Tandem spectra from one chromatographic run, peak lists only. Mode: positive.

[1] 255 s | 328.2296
# Intense (>20%)
147.1204,148.0828,171.1042,189.1659,193.1184,230.8993,239.8764,247.1720,249.1506,257.2259,275.1975,277.2218,291.1919,294.1991

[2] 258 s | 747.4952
# Intense (>20%)
137.1302,211.1473,271.1545,328.2554,353.1629,389.2517,405.1172,408.8553,442.1991,477.1105,478.9120,494.6541,670.7937,730.7325

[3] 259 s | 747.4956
# Intense (>20%)
163.1107,295.1519,328.2282,335.2224,377.2218,399.1501,403.2522,420.2091,456.3234,498.3098,500.3627,620.7312,658.6983,678.0500

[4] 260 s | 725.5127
# Moderate (5-20%)
223.1919,264.1712,265.1720,375.2173,709.4619,723.3881
# Intense (>20%)
222.1803,250.1786,251.1806,363.2632,364.2602,547.3845,548.3826,708.4705

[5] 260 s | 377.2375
# Moderate (5-20%)
107.0810,167.0384,237.1220,253.1209,275.1625,281.2256,291.1558,315.0873,329.1571,343.2318,362.3099,367.6636,374.2903
# Intense (>20%)
375.2105

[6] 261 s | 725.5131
# Moderate (5-20%)
222.1830,223.1878,265.1721,383.7225,548.3848,549.3887,550.4277,708.4648
# Intense (>20%)
250.1790,251.1822,264.1681,363.2631,364.2658,547.3817

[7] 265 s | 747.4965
# Intense (>20%)
375.2119,382.2192,385.2271,393.2532,395.2043,450.9891,453.2381,456.3178,457.3192,498.3021,515.3564,641.3794,745.4826

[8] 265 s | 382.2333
# Intense (>20%)
122.1085,170.0486,199.1301,222.1553,236.0965,244.1488,252.1245,263.2164,279.1700,316.1916,326.9150,359.7138,368.7238,380.2527

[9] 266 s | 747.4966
# Intense (>20%)
286.1528,303.1984,382.2293,382.7305,383.2281,385.2228,395.2034,396.2049,456.3171,498.3064,499.3062,502.3269,744.4428,744.9771

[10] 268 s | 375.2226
# Moderate (5-20%)
161.0711,227.1026,231.1776,235.1267,250.1759,251.0642,266.1894,285.1010,288.9247,291.1943,293.2201,358.2080,361.2442
# Intense (>20%)
373.1972

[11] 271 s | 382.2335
# Intense (>20%)
175.1448,195.1454,216.0135,217.1147,286.8174,299.8828,307.0248,308.6766,320.9475,336.9193,339.6942,347.2188,379.2461,380.2418

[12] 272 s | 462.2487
# Intense (>20%)
175.0769,211.2144,235.0801,276.1003,277.1364,294.1554,298.2728,313.3211,332.8556,333.2115,335.7303,353.1602,421.1904,442.7069

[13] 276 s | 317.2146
# Moderate (5-20%)
110.9776,137.1419,149.0930,161.0913,175.1475,180.1425,208.1072,214.9140,275.9772,277.1323,315.0978
# Intense (>20%)
299.1945,315.1929,315.2246

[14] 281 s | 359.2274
# Intense (>20%)
105.0661,189.1230,205.1203,209.1592,245.1545,250.1565,271.1118,279.1369,294.0656,312.0214,316.1554,321.7073,341.1335,357.1981

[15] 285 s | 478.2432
# Intense (>20%)
182.0761,201.1490,223.8763,278.2132,306.0175,343.1938,355.2753,364.1991,369.2301,396.7440,397.6960,443.3169,450.2303,461.1219

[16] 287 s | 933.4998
# Faint (<5%)
482.2348
# Moderate (5-20%)
481.2327
# Intense (>20%)
478.2323,479.2352,480.2299

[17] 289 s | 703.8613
# Moderate (5-20%)
137.0553,182.0831,218.0617,295.1652,370.1480,432.1948,456.2486
# Intense (>20%)
424.2239,475.2244,475.7212,476.2226,476.7212,477.2195,494.1999

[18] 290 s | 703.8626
# Moderate (5-20%)
294.1739,432.1971,438.1679,456.2476,463.1667,477.2210,477.7181,478.2287,494.1937
# Intense (>20%)
424.2213,475.2222,475.7215,476.2224,476.7214

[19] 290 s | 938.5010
# Faint (<5%)
482.2345
# Intense (>20%)
478.2318,479.2353,480.2300,481.2318

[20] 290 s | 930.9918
# Faint (<5%)
456.2471,475.2212,481.2319
# Moderate (5-20%)
480.2296
# Intense (>20%)
478.2331,479.2346

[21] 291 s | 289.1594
# Intense (>20%)
155.1045,177.0258,205.0947,223.1058,230.1121,233.0895,234.1061,248.1019,249.1049,257.1072,273.2108,280.1535,287.1578,287.3113

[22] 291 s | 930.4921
# Faint (<5%)
424.2221,456.2493,475.2233,481.2321
# Moderate (5-20%)
480.2302
# Intense (>20%)
478.2338,479.2356

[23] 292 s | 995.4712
# Moderate (5-20%)
439.1724,480.2321,495.2019,496.1880,536.1920
# Intense (>20%)
432.1948,434.1905,438.1685,440.1762,478.2317,494.1966,540.2021,541.2028,542.1992

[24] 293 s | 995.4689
# Moderate (5-20%)
439.1725,479.2368,495.2002,542.2900
# Intense (>20%)
432.1964,438.1708,440.1714,478.2310,480.2231,494.1984,540.2004,541.2088,542.2021,543.1956

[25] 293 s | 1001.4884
# Moderate (5-20%)
434.1898,438.1639,440.1621,441.1722,481.2308,494.1963,496.1933,540.2015,542.1998,543.2090,546.2169
# Intense (>20%)
478.2312,479.2360,480.2306

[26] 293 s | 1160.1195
# Moderate (5-20%)
456.2501,477.7267,704.3489,932.4727
# Intense (>20%)
475.2239,475.7256,476.2235,476.7229,477.2189,702.8527,703.3447,703.8499,704.8475,705.3470

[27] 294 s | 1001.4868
# Moderate (5-20%)
434.1960,436.1866,438.1740,440.1688,481.2342,496.1945,497.2015,540.2042,546.1408,546.2147
# Intense (>20%)
478.2332,479.2340,480.2313,542.2002

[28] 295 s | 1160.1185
# Moderate (5-20%)
456.2477,494.1920,702.8465,704.3455,705.3455,932.4821
# Intense (>20%)
475.2252,475.7238,476.2241,476.7250,477.2214,703.3506,703.8461,704.8510

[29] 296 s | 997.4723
# Moderate (5-20%)
432.1969,434.2013,439.1719,440.1707,480.2347,495.2037,496.1928,541.2086,546.2231
# Intense (>20%)
438.1681,478.2321,494.1978,540.2050,542.2028

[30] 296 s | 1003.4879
# Faint (<5%)
167.0699,483.2307,500.2021,540.2074,640.1274
# Moderate (5-20%)
481.2350,544.2120,546.1449,546.2136,547.2451,550.7830
# Intense (>20%)
478.2341,479.2342,480.2288

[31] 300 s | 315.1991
# Moderate (5-20%)
47.0774,107.0853,158.9689,169.1236,197.1553,221.1845,249.1851,256.8526,257.0249,264.2124,296.0866,313.2074,313.3099
# Intense (>20%)
313.1746

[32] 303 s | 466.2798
# Intense (>20%)
107.0812,168.0356,193.1128,205.0578,212.0304,220.1785,251.9953,262.0202,268.9632,369.1388,370.8769,385.3038,413.8367,464.3636

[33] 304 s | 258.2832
# Intense (>20%)
71.9291,103.0764,119.0794,125.0958,130.0161,131.9706,135.9604,146.0793,148.1166,179.9582,204.1340,217.1147,217.9484,256.2625

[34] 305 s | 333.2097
# Moderate (5-20%)
117.0682,189.1232,195.1400,200.1315,211.1156,231.0930,268.2598,291.1965,301.1596,331.0929
# Intense (>20%)
247.1303,271.1658,289.1770,331.1828

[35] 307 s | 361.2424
# Moderate (5-20%)
312.1974,359.1828
# Intense (>20%)
142.9593,149.1284,150.0778,179.0622,191.1788,200.1061,236.1151,257.1555,326.1098,329.1792,339.1112,359.2165

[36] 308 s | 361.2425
# Moderate (5-20%)
109.0984,187.0591,216.1241,219.0571,232.0676,237.1200,250.1742,285.0028,300.9377,318.2072,322.1461,345.3439
# Intense (>20%)
329.3446,359.2146

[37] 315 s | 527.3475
# Faint (<5%)
146.0645,172.1206,176.0227,278.2062,301.0758,434.2196,463.1322,480.1880
# Moderate (5-20%)
131.0163,275.0482,276.1639,277.1671,320.9789
# Intense (>20%)
275.1598

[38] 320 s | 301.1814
# Intense (>20%)
95.0840,105.0700,164.9688,172.0893,175.1498,186.1348,195.1117,217.0264,217.1525,224.0637,224.1203,259.2883,299.1621,299.2070

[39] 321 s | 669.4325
# Intense (>20%)
109.0610,240.1195,301.1700,373.2092,375.2093,398.1244,399.2101,400.2294,403.2518,415.2057,467.1674,468.6613,545.3197,649.4235

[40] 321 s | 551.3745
# Moderate (5-20%)
264.1320,265.1431,267.1248,279.1883,291.1951,299.1483,314.1671,474.3314
# Intense (>20%)
263.1303,281.1414,289.1759,295.1555,296.1576,313.1693

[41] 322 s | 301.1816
# Intense (>20%)
119.0097,129.0600,145.1281,147.0743,184.1499,225.1138,258.2763,263.1308,283.1748,283.2116,285.2081,295.1552,299.1595,299.1992

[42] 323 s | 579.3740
# Moderate (5-20%)
99.0211,207.1778,279.1003,279.1898,288.1772,302.1705,322.1275,562.3234,575.3809,577.3400
# Intense (>20%)
301.1739,321.1284,323.2159,324.2199

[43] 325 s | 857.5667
# Faint (<5%)
269.2733,280.2089,301.2183,303.1790,335.1863,343.2654,349.1759,466.2568,559.3815,580.3525,853.5212
# Moderate (5-20%)
579.3593
# Intense (>20%)
301.1738,302.1769

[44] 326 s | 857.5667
# Faint (<5%)
267.7730,295.1487,303.1791,307.1818,439.2950,505.2410,552.3774,580.3604,597.3282,598.3063,854.4288
# Moderate (5-20%)
579.3607
# Intense (>20%)
301.1738,302.1744

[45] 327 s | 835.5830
# Faint (<5%)
295.1655,303.1804,313.1658,337.1714,574.3403,575.3436,582.3735,835.5844
# Moderate (5-20%)
302.1771,581.3635
# Intense (>20%)
301.1734,579.3600,580.3636

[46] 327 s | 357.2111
# Faint (<5%)
191.0653,275.1614,278.0944,279.1058,281.1957,284.1458,296.1549,303.2296,311.1257,313.1688,329.1367,355.2410
# Moderate (5-20%)
280.1945
# Intense (>20%)
279.1922

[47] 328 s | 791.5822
# Intense (>20%)
281.1658,299.1748,317.1943,473.3230,491.3266,522.6754,537.3701,538.3759,551.3657,655.3218,771.5301,774.2642,787.5362,789.5492

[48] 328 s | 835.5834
# Faint (<5%)
294.1410,295.1535,303.1795,325.2586,422.1866,576.3450,577.3460,627.3694,833.5523
# Moderate (5-20%)
580.3647,581.3678
# Intense (>20%)
301.1736,302.1762,579.3585

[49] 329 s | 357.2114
# Faint (<5%)
263.2331,275.1960,281.1990,295.1537,301.1743,301.2021,309.1275,311.1270,329.1387,354.2452,355.2077,355.2373
# Moderate (5-20%)
280.1965
# Intense (>20%)
279.1912

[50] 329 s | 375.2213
# Intense (>20%)
109.0611,123.0097,132.9921,174.9787,180.0674,223.1240,235.1329,271.0886,281.1429,295.2031,306.2542,315.1933,342.2215,373.1963

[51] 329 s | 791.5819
# Moderate (5-20%)
151.0398,301.2246,375.2039,536.2715
# Intense (>20%)
192.1484,285.2371,361.2386,439.2614,537.3708,538.3686,577.2393,773.5760,788.5352,789.5469

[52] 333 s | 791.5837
# Intense (>20%)
226.9483,275.0322,285.2689,313.2637,360.1843,361.2200,366.1619,395.2471,413.2194,430.9956,432.2733,557.4153,629.2898,789.5544

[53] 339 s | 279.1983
# Intense (>20%)
96.0922,149.1261,152.8039,154.9965,217.1442,219.2050,220.9796,221.1547,223.1685,246.1249,249.2196,262.2200,277.1780,277.2160

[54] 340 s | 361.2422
# Moderate (5-20%)
147.0843,166.1833,171.1121,188.0355,203.1613,225.1233,239.8889,260.0941,273.1873,277.1193,293.2134,359.0977
# Intense (>20%)
158.9580,359.2183

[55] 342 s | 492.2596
# Intense (>20%)
104.1097,280.1427,285.2392,305.2459,355.2012,375.6725,406.1641,423.2511,424.1750,447.1804,467.1476,489.7653,490.3195,490.5115

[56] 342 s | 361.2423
# Intense (>20%)
141.1236,224.9383,236.1093,239.1806,286.3024,289.1812,290.1815,293.2102,303.2220,334.1855,344.1294,344.2328,359.1236,359.2162

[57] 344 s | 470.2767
# Moderate (5-20%)
97.0604,127.0401,136.0766,155.0213,200.0485,218.0532,238.2118,250.2135,382.6636,450.2211,459.7135
# Intense (>20%)
438.2392,439.2427,440.2421

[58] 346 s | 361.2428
# Intense (>20%)
151.0718,167.0900,190.0851,191.1155,249.1409,262.1451,275.0521,297.1833,298.2114,307.0179,320.1494,347.2855,359.1359,359.2160

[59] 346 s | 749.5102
# Intense (>20%)
254.2054,269.1623,337.2482,379.2293,380.2812,398.2741,434.2911,458.3230,477.2367,504.3646,567.3983,638.8926,712.5544,714.8248

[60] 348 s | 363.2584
# Faint (<5%)
104.1401,105.0683,115.0399,172.0298,226.9453,252.1957,253.1935,265.1418,286.3050,289.1782,290.1746,298.2057,333.1710
# Intense (>20%)
361.2351

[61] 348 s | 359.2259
# Intense (>20%)
143.0737,199.1296,203.7632,217.0974,241.1978,246.1126,277.2124,278.2270,279.1440,279.1898,305.2465,317.2194,323.2585,357.1968

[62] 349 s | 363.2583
# Faint (<5%)
133.0705,173.0808,213.1636,223.1365,252.1935,289.1764,298.2119,299.2217,303.1732,318.2189,325.0112,347.2907,360.2392
# Intense (>20%)
361.2331

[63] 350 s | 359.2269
# Intense (>20%)
94.0102,121.1017,135.1309,181.1618,199.1340,221.1365,276.9338,277.2207,288.1642,306.2271,323.2559,324.0252,342.2267,357.1992

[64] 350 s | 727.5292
# Moderate (5-20%)
225.2038,366.2850,375.2156,377.2246,550.4107,551.4063,710.4714,711.4777,723.3275
# Intense (>20%)
224.2005,252.1936,253.2006,365.2799,549.4013

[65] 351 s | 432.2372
# Intense (>20%)
207.1436,226.9604,235.0551,242.0669,345.1635,351.1983,363.2424,367.6565,377.2513,395.0455,421.2505,428.5202,429.3043,430.2606

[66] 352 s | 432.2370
# Intense (>20%)
100.1075,156.0737,175.1159,226.9514,289.1412,326.0488,355.1970,359.3691,361.9772,363.2494,365.2388,373.0419,395.2672,430.6902

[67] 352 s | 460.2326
# Intense (>20%)
127.1432,201.0392,237.1520,293.1213,301.1388,321.1724,329.6598,333.1599,344.1917,359.2069,363.2582,372.1313,381.1893,426.2363

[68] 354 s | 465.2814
# Moderate (5-20%)
126.9704,186.9959,424.9430
# Intense (>20%)
122.9767,132.9734,134.9719,183.9977,185.9954,255.9528,257.9486,259.9455,272.9784,462.2166,462.9114

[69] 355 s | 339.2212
# Moderate (5-20%)
179.1451
# Intense (>20%)
124.0471,156.0349,165.0507,179.0636,220.1413,221.1508,275.1960,289.1748,291.1925,303.2292,307.1856,321.2019,321.2368

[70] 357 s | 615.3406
# Intense (>20%)
130.0797,259.1574,261.1702,270.1591,301.0765,301.1801,321.2048,388.0079,484.8895,485.2923,519.2999,589.2469,612.3587,613.3360

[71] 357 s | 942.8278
# Moderate (5-20%)
409.9496,444.9212,481.9023,485.8914,488.8817
# Intense (>20%)
408.9426,410.9426,446.9221,448.9147,480.9010,482.8941,483.9017,484.8939,486.8895

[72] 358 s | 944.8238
# Moderate (5-20%)
408.9447,410.9391,412.9401,444.9233,448.9146,450.9142,481.9025,485.8930
# Intense (>20%)
446.9178,480.8994,482.8965,483.9007,484.8932,486.8932

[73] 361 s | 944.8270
# Moderate (5-20%)
257.9445,317.0038,412.9386,444.9269,446.9191,481.8983,485.8967,487.8919
# Intense (>20%)
448.9130,480.9013,482.8973,483.9037,484.8934,486.8933

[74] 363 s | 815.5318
# Intense (>20%)
148.0903,300.9080,317.0522,359.2452,362.1255,435.2382,479.1974,480.2381,526.2635,540.2075,575.3826,624.2438,767.8988,813.4979

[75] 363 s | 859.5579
# Intense (>20%)
247.2069,267.0511,293.2206,368.2452,423.2104,523.2527,696.8484,698.5306,776.1996,802.7621,813.2056,826.8386,842.5768,855.5869

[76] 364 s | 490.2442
# Intense (>20%)
247.0344,308.1595,323.1766,342.9486,365.1382,375.2248,406.1543,422.0886,425.2291,438.2267,460.2053,487.2520,488.2582,488.3578

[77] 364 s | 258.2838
# Moderate (5-20%)
168.0976,179.0117,187.0569,207.0778,207.1781,209.9044,216.9184,245.9876
# Intense (>20%)
103.0785,121.1057,135.1124,147.1132,249.1473,256.3001

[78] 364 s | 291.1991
# Intense (>20%)
90.9763,147.0746,160.1335,188.0573,191.1074,205.1234,212.9327,219.2433,225.8674,229.0763,275.1909,289.1303,289.1783

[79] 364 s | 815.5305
# Intense (>20%)
313.2640,342.2376,395.2025,431.1283,441.2164,442.2747,544.8796,640.7406,729.2059,792.2504,797.6318,811.5764,812.4800,813.5081

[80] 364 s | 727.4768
# Intense (>20%)
177.0969,273.1872,292.1918,304.0575,382.2198,385.2345,396.2492,486.2314,508.8536,531.3889,553.3212,622.0816,689.4119,725.4046

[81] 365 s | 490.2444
# Intense (>20%)
177.0517,365.1333

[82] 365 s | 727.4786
# Intense (>20%)
127.0332,212.0448,329.0853,361.2405,389.2242,390.2340,390.2694,397.1845,442.1489,470.1628,523.3248,667.2365,683.3107,723.4874

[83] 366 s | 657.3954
# Intense (>20%)
97.0262,145.0527,171.0599,190.0905,285.2433,298.2101,361.2322,362.2649,429.1793,431.1858,460.4003,468.2702,469.2735,471.3028

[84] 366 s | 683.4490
# Intense (>20%)
145.9590,212.1114,245.1110,247.0155,259.1702,287.2119,301.1682,313.2638,345.2448,371.1681,377.9203,463.1418,506.3421,548.1968

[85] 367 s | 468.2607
# Moderate (5-20%)
150.0908,157.0383,185.0367,215.0316,231.0556,232.0529,439.2221,466.2302
# Intense (>20%)
177.0533,213.0301,230.0565,436.2225,437.2258,438.2204

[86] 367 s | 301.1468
# Intense (>20%)
142.1206,173.0965,179.1076,179.1369,200.0696,207.2124,223.9482,226.9995,257.1940,258.2755,259.2857,274.1420,281.2695,299.1631

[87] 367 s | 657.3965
# Moderate (5-20%)
91.0523,128.0358,243.0827,261.1521,267.1027,337.2740,374.8624,470.2792,495.3204,591.3605,655.2983
# Intense (>20%)
285.2404,361.2339,469.2762

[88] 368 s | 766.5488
# Intense (>20%)
119.0811,247.2055,291.2406,293.2410,317.0627,361.2346,371.1726,434.1716,486.2890,564.4684,597.1736,624.4922,675.3647,763.2946

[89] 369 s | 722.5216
# Intense (>20%)
191.1048,230.0549,248.2101,291.2299,295.2006,313.2715,385.1969,386.1565,419.1827,470.2845,492.2278,495.3687,705.4839,706.4814

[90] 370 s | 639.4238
# Moderate (5-20%)
245.1371,246.1099,253.1474,285.2430,286.2463,315.1911,316.1601,359.2233,360.2400,362.3228,363.2384,637.3159
# Intense (>20%)
361.2328,362.2381

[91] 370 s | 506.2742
# Intense (>20%)
145.0831,200.1348,203.0285,265.0937,266.1089,277.1430,337.6781,372.1707,424.1858,441.2216,468.1898,470.7730,487.6512,490.3006

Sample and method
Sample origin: Cyanobacteria
Acquired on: maXis
Preparation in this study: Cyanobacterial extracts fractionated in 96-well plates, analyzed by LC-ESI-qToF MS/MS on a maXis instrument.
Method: LC-ESI-qToF MS/MS, maXis
Data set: Cyanobacteria
